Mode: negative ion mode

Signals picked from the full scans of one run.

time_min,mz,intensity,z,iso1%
0.78,382.845,4.0e2,-,-
0.78,466.807,3.6e2,-,-
0.78,1054.545,3.5e2,-,-
0.78,970.580,3.5e2,-,-
0.78,1136.500,2.7e2,-,-
0.78,1388.395,1.5e2,-,-
0.78,636.728,1.0e2,-,-
0.78,214.922,8.6e1,-,-
0.78,532.796,8.4e1,-,-
0.79,464.809,7.4e2,-,-
0.79,130.959,2.8e2,-,-
0.79,112.986,1.6e2,-,-
0.79,129.967,8.0e1,-,-
0.79,808.610,7.3e2,-,-
0.79,892.571,5.5e2,-,-
0.79,974.540,4.0e2,-,-
0.79,640.688,3.6e2,-,-
0.79,896.540,3.6e2,-,-
0.79,472.766,2.7e2,-,-
0.79,556.724,2.6e2,-,-
0.79,1064.466,2.6e2,-,-
0.79,1397.345,7.3e1,-,-
0.80,128.958,2.7e3,-,-
0.80,470.767,6.3e2,-,-
0.80,386.804,6.2e2,-,-
0.80,812.580,4.5e2,-,-
0.80,730.612,2.7e2,-,-
0.80,902.506,2.0e2,-,-
0.80,900.535,1.3e2,-,-
0.80,1102.446,1.2e2,-,-
0.80,1012.504,1.2e2,-,-
0.80,1728.199,5.0e1,-,-
0.81,750.585,2.2e2,-,-
0.83,104.035,7.3e2,-,-
0.83,173.104,6.4e2,-,-
0.83,131.082,2.3e2,-,-
0.84,333.064,1.9e2,-,-
0.85,162.939,2.4e3,-,-
0.85,245.044,2.8e2,-,-
0.85,197.920,2.1e2,-,-
0.85,364.844,1.7e2,-,-
0.85,538.733,1.7e2,-,-
0.85,164.941,1.5e2,-,-
0.85,500.783,9.3e1,-,-
0.85,259.028,9.0e1,-,-
0.86,146.046,1.0e2,-,-
0.87,107.993,7.1e1,-,-
0.87,128.035,5.7e1,-,-
0.88,165.042,7.2e1,-,-
0.89,368.836,7.6e1,-,-
0.90,603.008,1.2e2,-,-
0.90,107.996,6.1e1,-,-
0.90,738.936,5.4e1,-,-
0.91,316.744,2.5e2,-,-
0.92,565.051,4.4e2,1,17
0.92,318.745,9.5e1,-,-
0.92,126.908,7.6e1,-,-
0.93,267.075,9.5e1,-,-
0.93,535.040,5.7e1,-,-
0.94,405.112,2.1e2,-,-
0.94,1297.215,1.9e2,-,-
0.94,604.175,1.6e2,-,-
0.94,606.079,1.2e2,-,-
0.94,882.162,1.1e2,-,-
0.94,737.079,9.3e1,-,-
0.94,425.080,8.5e1,-,-
0.94,649.180,6.9e1,-,-
0.94,135.923,5.3e1,-,-
0.95,341.106,1.3e3,-,-
0.95,781.204,1.2e3,-,-
0.95,436.043,1.0e3,-,-
0.95,601.138,7.7e2,-,-
0.95,377.086,7.3e2,-,-
0.95,1161.277,6.9e2,1,40
0.95,440.091,6.3e2,-,-
0.95,566.159,5.7e2,-,-
0.95,175.025,5.3e2,-,-
0.95,422.029,5.0e2,1,17
0.95,819.153,4.7e2,1,40
0.95,337.080,4.4e2,-,-
0.95,917.136,3.4e2,1,30
0.95,379.086,3.0e2,-,-
0.95,209.067,2.8e2,-,-
0.95,531.122,2.2e2,-,-
0.95,943.257,2.2e2,-,-
0.95,342.115,2.1e2,-,-
0.95,1004.225,2.0e2,-,-
0.95,179.056,1.7e2,-,-
0.95,503.164,1.7e2,-,-
0.95,1504.394,1.6e2,-,-
0.95,760.081,1.2e2,-,-
0.95,643.175,1.2e2,-,-
0.95,466.054,1.2e2,-,-
0.95,517.147,1.2e2,-,-
0.95,323.036,9.0e1,-,-
0.95,913.262,8.5e1,-,-
0.95,261.075,5.6e1,-,-
0.95,577.010,5.3e1,-,-
0.95,146.047,4.8e1,-,-
0.95,176.032,4.7e1,-,-
0.96,390.046,1.3e2,-,-
0.96,306.079,7.9e1,-,-
0.96,956.075,4.9e1,-,-
0.96,117.018,4.8e1,-,-
0.98,133.014,3.1e2,-,-
1.00,523.967,1.2e2,1,21
1.00,612.957,5.8e1,-,-
1.00,368.819,5.7e1,-,-
1.01,390.039,1.1e2,-,-
1.01,232.888,1.4e2,-,-
1.01,566.055,8.0e1,-,-
1.08,142.998,5.5e1,-,-
1.16,503.166,8.2e1,-,-
1.16,601.149,4.8e1,-,-
1.23,175.025,9.9e1,-,-
1.23,272.093,5.7e1,-,-
1.24,360.020,1.7e2,-,-
1.31,422.028,2.7e2,-,-
1.32,297.124,9.8e1,-,-
1.33,815.037,5.8e1,-,-
1.34,337.082,1.4e2,-,-
1.34,493.960,5.5e1,-,-
1.36,786.028,9.3e1,-,-
1.36,259.018,5.5e1,-,-
1.37,769.984,6.1e1,-,-
1.39,755.022,5.0e2,1,26
1.39,717.059,4.8e1,-,-
1.40,259.014,6.0e1,-,-
1.40,361.033,9.5e1,-,-
1.40,741.038,4.9e1,-,-
1.41,437.990,5.2e1,-,-
1.42,565.054,4.9e1,-,-
1.43,1025.143,9.5e1,-,-
1.43,1055.163,5.2e1,-,-
1.44,1024.155,1.7e2,1,60
1.44,718.042,7.7e1,1,51
1.44,705.067,5.1e1,-,-
1.45,456.953,6.9e1,-,-
1.45,457.968,7.9e1,-,-
1.46,666.083,1.2e2,-,-
1.46,143.048,7.0e1,-,-
1.46,210.091,5.6e1,-,-
1.47,272.091,1.8e2,-,-
1.47,703.071,1.6e2,1,36
1.47,1054.164,1.1e2,-,-
1.47,307.085,1.1e2,-,-
1.47,254.082,1.0e2,1,15
1.47,667.091,1.0e2,1,42
1.47,344.038,9.8e1,-,-
1.47,361.027,8.7e1,-,-
1.47,288.071,7.1e1,1,12
1.47,128.036,6.1e1,-,-
1.48,306.078,5.9e2,-,-
1.48,665.110,9.1e1,-,-
1.48,733.076,6.1e1,-,-
1.48,308.075,4.8e1,-,-
1.50,733.087,6.6e1,-,-
1.51,1055.170,5.0e1,-,-
1.52,815.049,6.7e1,-,-
1.53,390.040,3.6e2,-,-
1.53,815.034,6.6e1,-,-
1.54,1021.141,6.9e1,-,-
1.55,540.058,2.9e2,-,-
1.56,1021.154,8.1e1,-,-
1.61,739.046,5.8e1,-,-
1.62,769.063,4.9e1,-,-
1.63,436.045,5.0e2,1,18
1.64,456.951,9.3e1,-,-
1.67,511.994,4.7e1,-,-
1.68,526.953,1.3e2,1,33
1.68,739.049,9.5e1,-,-
1.68,690.025,7.3e1,-,-
1.68,801.000,4.7e1,-,-
1.69,755.022,5.8e2,1,27
1.69,769.983,1.9e2,-,-
1.69,361.041,1.4e2,-,-
1.69,1130.037,8.8e1,-,-
1.70,358.007,2.9e3,-,-
1.70,771.013,1.3e2,-,-
1.70,741.030,8.9e1,-,-
1.70,362.035,7.4e1,-,-
1.70,248.849,5.4e1,-,-
1.70,773.003,5.1e1,-,-
1.71,359.029,1.2e3,-,-
1.71,360.024,1.0e3,-,-
1.71,161.988,8.7e1,-,-
1.71,358.480,7.2e1,-,-
1.71,771.983,6.0e1,-,-
1.71,358.598,5.3e1,-,-
1.72,259.015,1.7e2,-,-
1.72,799.991,1.6e2,-,-
1.72,274.993,1.0e2,-,-
1.72,1160.042,9.7e1,1,53
1.72,747.078,7.7e1,-,-
1.72,1159.029,6.4e1,-,-
1.73,785.034,3.7e2,1,30
1.73,769.057,8.1e1,-,-
1.73,468.000,6.7e1,-,-
1.73,1190.053,6.4e1,-,-
1.73,829.994,6.0e1,-,-
